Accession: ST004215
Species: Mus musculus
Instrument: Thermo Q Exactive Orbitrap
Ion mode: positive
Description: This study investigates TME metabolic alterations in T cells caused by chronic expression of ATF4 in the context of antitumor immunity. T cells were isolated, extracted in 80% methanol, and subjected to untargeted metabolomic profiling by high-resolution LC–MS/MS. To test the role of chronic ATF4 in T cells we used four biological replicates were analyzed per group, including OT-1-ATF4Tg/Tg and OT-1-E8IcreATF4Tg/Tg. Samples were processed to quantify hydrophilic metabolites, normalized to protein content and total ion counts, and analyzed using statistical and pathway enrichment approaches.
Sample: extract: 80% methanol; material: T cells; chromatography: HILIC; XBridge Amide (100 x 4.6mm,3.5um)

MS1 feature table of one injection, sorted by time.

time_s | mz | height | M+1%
367 | 319.2374 | 4.9e4 | -
367 | 190.0972 | 4.1e4 | -
367 | 309.2530 | 3.5e4 | -
368 | 132.1081 | 5.8e5 | -
368 | 198.2088 | 2.1e5 | 23
368 | 132.1114 | 1.4e5 | -
368 | 118.0916 | 1.2e5 | -
368 | 121.0395 | 1.1e5 | -
368 | 360.2010 | 1.1e5 | -
368 | 353.2580 | 9.4e4 | -
368 | 541.3475 | 5.0e4 | -
368 | 175.1188 | 3.9e4 | -
368 | 163.0864 | 3.6e4 | -
368 | 118.0945 | 3.4e4 | -
368 | 195.1491 | 3.3e4 | -
370 | 546.4010 | 2.4e5 | -
370 | 156.1382 | 2.0e5 | -
370 | 265.1787 | 1.3e5 | -
370 | 123.0844 | 8.1e4 | -
370 | 253.1908 | 7.4e4 | -
370 | 155.1542 | 6.2e4 | -
370 | 124.0758 | 4.9e4 | -
370 | 76.0757 | 4.2e4 | -
370 | 343.3136 | 3.8e4 | -
370 | 143.1176 | 3.2e4 | -
372 | 118.0821 | 1.6e5 | -
372 | 171.1551 | 1.2e5 | -
372 | 377.2668 | 1.2e5 | -
372 | 219.1783 | 6.7e4 | -
372 | 409.3407 | 5.3e4 | -
372 | 177.1383 | 4.7e4 | -
372 | 168.0906 | 4.3e4 | -
372 | 184.1331 | 3.9e4 | -
372 | 341.2790 | 3.3e4 | -
372 | 335.1189 | 3.1e4 | -
372 | 96.0807 | 2.8e4 | -
373 | 132.0970 | 7.4e5 | -
373 | 172.1462 | 2.4e5 | -
373 | 253.2272 | 1.8e5 | -
373 | 118.0827 | 1.8e5 | -
